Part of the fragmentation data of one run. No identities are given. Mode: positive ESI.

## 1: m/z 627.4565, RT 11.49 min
mz=627.461 int=100
mz=561.446 int=23
mz=563.430 int=20
mz=327.253 int=11
mz=517.420 int=10
mz=349.236 int=8
mz=562.449 int=7
mz=383.314 int=6
mz=539.404 int=6
mz=405.298 int=6
mz=624.034 int=6
mz=624.381 int=5
mz=365.108 int=5
mz=427.281 int=5

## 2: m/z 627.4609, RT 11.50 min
mz=627.460 int=100
mz=561.452 int=18
mz=327.255 int=15
mz=563.428 int=12
mz=624.031 int=11
mz=365.110 int=9
mz=427.283 int=9
mz=405.297 int=9
mz=539.414 int=8
mz=517.432 int=7
mz=349.243 int=7
mz=562.448 int=7
mz=518.432 int=6
mz=183.176 int=6

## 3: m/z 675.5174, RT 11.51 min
mz=673.503 int=100
mz=675.516 int=81
mz=365.136 int=18
mz=291.194 int=11
mz=337.106 int=9
mz=383.318 int=8
mz=321.237 int=5
mz=417.261 int=5
mz=319.224 int=5
mz=559.437 int=4
mz=419.276 int=4
mz=293.210 int=4
mz=585.460 int=4
mz=445.296 int=3

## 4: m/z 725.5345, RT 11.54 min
mz=725.532 int=100
mz=317.210 int=20
mz=563.430 int=15
mz=443.275 int=9
mz=637.478 int=8
mz=587.467 int=7
mz=319.221 int=7
mz=409.329 int=6
mz=445.291 int=5
mz=638.482 int=5
mz=639.498 int=3
mz=588.463 int=3
mz=444.269 int=3
mz=318.210 int=3

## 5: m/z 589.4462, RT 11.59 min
mz=589.445 int=100
mz=365.103 int=31
mz=587.548 int=27
mz=479.406 int=12
mz=587.462 int=12
mz=203.050 int=8
mz=409.331 int=6
mz=299.219 int=6
mz=307.188 int=6
mz=285.205 int=5

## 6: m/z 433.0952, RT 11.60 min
mz=365.106 int=100
mz=203.052 int=20
mz=366.109 int=17
mz=185.043 int=10
mz=431.299 int=3

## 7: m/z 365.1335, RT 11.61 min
mz=203.053 int=100
mz=185.044 int=24
mz=347.099 int=8
mz=305.090 int=7

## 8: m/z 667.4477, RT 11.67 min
mz=667.445 int=100
mz=383.315 int=16
mz=355.285 int=12
mz=565.485 int=10
mz=397.302 int=8
mz=566.488 int=8
mz=665.531 int=6
mz=649.405 int=6
mz=481.305 int=4
mz=664.509 int=4

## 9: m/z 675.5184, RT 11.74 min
mz=675.516 int=100
mz=321.241 int=14
mz=587.468 int=12
mz=383.310 int=7
mz=355.285 int=7
mz=293.209 int=6
mz=118.088 int=6
mz=447.302 int=4
mz=439.378 int=4
mz=589.477 int=3
mz=419.270 int=3
mz=409.326 int=3
mz=124.089 int=3
mz=567.520 int=3

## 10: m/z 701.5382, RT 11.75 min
mz=701.532 int=100
mz=319.224 int=13
mz=613.481 int=6
mz=445.295 int=5
mz=419.278 int=5
mz=698.949 int=4
mz=409.338 int=4
mz=293.211 int=3
mz=383.313 int=3
mz=698.460 int=3
mz=614.495 int=3
mz=446.298 int=2
mz=592.496 int=2
mz=320.230 int=2

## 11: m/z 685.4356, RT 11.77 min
mz=685.436 int=100
mz=132.102 int=3
mz=135.005 int=2
mz=86.098 int=1
mz=132.986 int=1
mz=683.438 int=1
mz=577.442 int=1
mz=497.271 int=1
mz=553.339 int=1

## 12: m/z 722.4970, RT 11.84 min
mz=685.435 int=100
mz=686.440 int=30
mz=551.331 int=12
mz=607.390 int=9
mz=663.453 int=8
mz=495.267 int=8
mz=608.393 int=6
mz=552.329 int=5
mz=664.452 int=4
mz=439.206 int=2
mz=685.341 int=2
mz=496.271 int=2
mz=409.331 int=2
mz=617.514 int=2

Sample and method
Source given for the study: food metagenome
Mass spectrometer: maXis
Study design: A survey of commercially available and homemade beverages (beer, wine, spirits, coffee, tea, milk, juices, soda, kombucha) profiled by untargeted LC-MS/MS for a global foodomics reference. Samples are different beverage types without designed replicates or interventions.
Extract: ethanol extraction
Method: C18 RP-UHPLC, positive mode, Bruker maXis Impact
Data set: GFOP beverage
Tags: food, beverage
Accession: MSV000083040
